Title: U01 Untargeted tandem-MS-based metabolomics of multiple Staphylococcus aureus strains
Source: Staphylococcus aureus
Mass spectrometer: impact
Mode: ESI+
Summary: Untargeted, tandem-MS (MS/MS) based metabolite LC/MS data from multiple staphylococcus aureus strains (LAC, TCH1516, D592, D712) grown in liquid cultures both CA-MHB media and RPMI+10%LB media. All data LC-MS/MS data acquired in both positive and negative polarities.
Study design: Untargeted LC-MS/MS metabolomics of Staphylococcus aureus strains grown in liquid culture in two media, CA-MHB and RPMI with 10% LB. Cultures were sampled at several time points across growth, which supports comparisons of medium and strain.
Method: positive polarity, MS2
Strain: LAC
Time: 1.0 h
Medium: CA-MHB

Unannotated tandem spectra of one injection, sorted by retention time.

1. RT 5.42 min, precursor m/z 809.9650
      m/z Rel. Int.
  639.354         3
  638.350        10
  620.337         4
  459.258         4
  361.195        27
  360.191       100
  308.197         6
  264.142         6
  263.139        41
  229.152         3
  200.139         8
  195.114         4

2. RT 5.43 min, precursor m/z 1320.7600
      m/z Rel. Int.
 1320.757       100
 1026.562         3
 1025.565         3
  979.606         3
  978.585        10
  977.586        17
  929.504         3
  928.508         8
  927.500        24
  926.498        45
  909.479         1
  850.527         4
  849.523        10
  737.437         2
  736.440         4
  683.402         2
  682.395         3
  585.324         2
  584.327         6
  583.324        19
  555.332         3
  493.321         3
  492.319         7
  472.264         2
  456.264         2
  455.265         7
  396.273         2
  395.263         5
  393.250         1
  367.269         3
  344.183         2
  342.182         2
  297.198         3
  296.198         8
  197.129         4
  169.133         2

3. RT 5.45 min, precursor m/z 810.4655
      m/z Rel. Int.
  638.347         7
  409.242         5
  361.195        19
  360.191       100
  308.197         4
  264.143         7
  263.139        36
  244.129         4
  229.157         4
  228.135         3
  200.139         7
  195.114         4

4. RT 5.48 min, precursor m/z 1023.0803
      m/z Rel. Int.
  933.545         4
  654.361         4
  653.363         9
  638.352         4
  540.281         4
  453.244         5
  361.196        18
  360.192       100
  340.161         5
  263.140        16

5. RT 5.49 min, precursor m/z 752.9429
      m/z Rel. Int.
  751.433         7
  733.431         5
  638.343        11
  633.366         5
  622.023        11
  620.336         5
  583.336         4
  409.207         5
  384.227         5
  383.231        23
  361.194        25
  360.190       100
  344.189         5
  342.181         4
  331.153         6
  308.196         7
  296.197         5
  286.172        16
  264.140         6
  263.137        58
  245.125        11
  244.129         8
  233.130         7
  230.163         5
  229.155        51
  227.104         6
  217.132         8
  217.083         5
  215.135         8
  211.142        13
  197.126         5
  195.115         7
  183.149        10
  171.149         5
  169.130         6
  155.080         9

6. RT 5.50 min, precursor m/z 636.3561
      m/z Rel. Int.
  584.326        36
  583.326       100
  555.332        18
  491.249        20
  486.269        14
  472.295        23
  456.265        17
  455.265        38
  427.269        12
  358.213        20
  355.163         9
  344.191         8
  343.186         9
  342.183        38
  326.168         9
  306.147         8
  292.169        16
  265.156        17
  245.129        20
  229.160        17
  228.104         8
  227.103        63
  217.134        25
  201.125        10
  200.116         8
  199.144         9
  199.108        34
  195.116        10
  183.150         9
  171.149        20
  167.118        10
  166.086        31
  136.076        10
  121.084         7
  120.080        38
  116.072         9

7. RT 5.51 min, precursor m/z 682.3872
      m/z Rel. Int.
  653.371         7
  638.351        14
  635.345         7
  622.023         5
  609.333         6
  583.329         7
  550.299         7
  545.800         7
  537.305         6
  453.243        23
  426.256         5
  425.250         9
  409.248         5
  408.224         7
  395.265         6
  391.228         6
  361.193        22
  360.192       100
  340.161        21
  308.195         7
  296.194        18
  264.145        10
  263.140        60
  230.114         5
  229.154        10
  226.121        17
  217.132         5
  211.142         9
  201.121         7
  200.140         6
  198.128         7
  197.128        25
  183.149         6
  173.127        11
  169.133        16
  155.080         6

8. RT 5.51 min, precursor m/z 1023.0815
      m/z Rel. Int.
  654.363         5
  653.363        14
  638.351         4
  635.351         4
  540.279         3
  459.256         5
  453.249         5
  362.199         5
  361.196        26
  360.191       100
  340.163         4
  264.141         3
  263.140        20
  197.127         3

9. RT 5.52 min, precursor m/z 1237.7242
      m/z Rel. Int.
 1237.721       100
 1235.631         4
 1040.585         4
 1039.578         5
 1027.571         4
 1025.564        11
  928.497         8
  927.499        36
  926.502        51
  896.545         7
  895.549        31
  894.547        50
  877.541         4
  829.451         7
  827.423         5
  781.455         4
  767.487         6
  766.493        15
  696.398         4
  682.405         6
  667.415         4
  654.387         4
  653.400         5
  585.333         6
  584.330         7
  583.329        31
  555.330         6
  473.249         4
  472.243        11
  455.256        10
  409.282         6
  344.181        17
  342.192         5
  245.118         8
  230.116         8
  229.155         4

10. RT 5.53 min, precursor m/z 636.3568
      m/z Rel. Int.
  584.329        29
  583.323       100
  555.325         9
  486.268        18
  472.287         8
  455.265        42
  427.272        10
  373.189        14
  359.213         9
  358.212        14
  342.185        35
  337.221        10
  326.171        14
  292.162        11
  279.136         9
  265.154        17
  245.127        23
  233.127        11
  229.153        16
  228.106        12
  227.102        45
  226.117        29
  217.133        31
  211.145         9
  200.111         9
  199.143        21
  199.105        34
  197.130        11
  195.111        10
  185.163        11
  183.147        12
  171.146        42
  166.086        35
  136.076         9
  120.080        52
  116.068        19

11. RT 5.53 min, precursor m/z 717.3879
      m/z Rel. Int.
  682.395         8
  607.344        10
  585.324         7
  584.329        16
  583.324        50
  555.330         7
  509.269        12
  508.275        36
  486.273         6
  480.281        13
  472.290        10
  456.271         6
  455.265        24
  427.274         8
  410.210        11
  409.208        56
  381.213        29
  358.209         5
  344.183         7
  343.186         5
  342.179        19
  310.141        27
  296.196         6
  292.129         6
  268.202         6
  246.117        10
  245.114       100
  230.112         6
  229.155        12
  227.102         8
  217.135         9
  197.129        12
  195.113         7
  183.151         6
  169.133        30
  120.079         7

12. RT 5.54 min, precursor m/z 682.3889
      m/z Rel. Int.
  680.353         6
  654.357         9
  653.353        10
  638.356         6
  636.338        10
  537.306        10
  459.267         6
  453.245        29
  425.255        10
  409.246        11
  395.262         6
  361.199        24
  360.191       100
  357.186         7
  344.179         9
  342.181         6
  341.162         7
  340.165        20
  337.223         8
  308.194         7
  296.201        15
  264.141        13
  263.139        50
  245.127         7
  230.117        11
  229.154        13
  229.120         6
  226.119        24
  217.131         9
  211.146         9
  199.107         6
  198.127        11
  197.129        16
  183.148        11
  173.129        11
  169.135        10
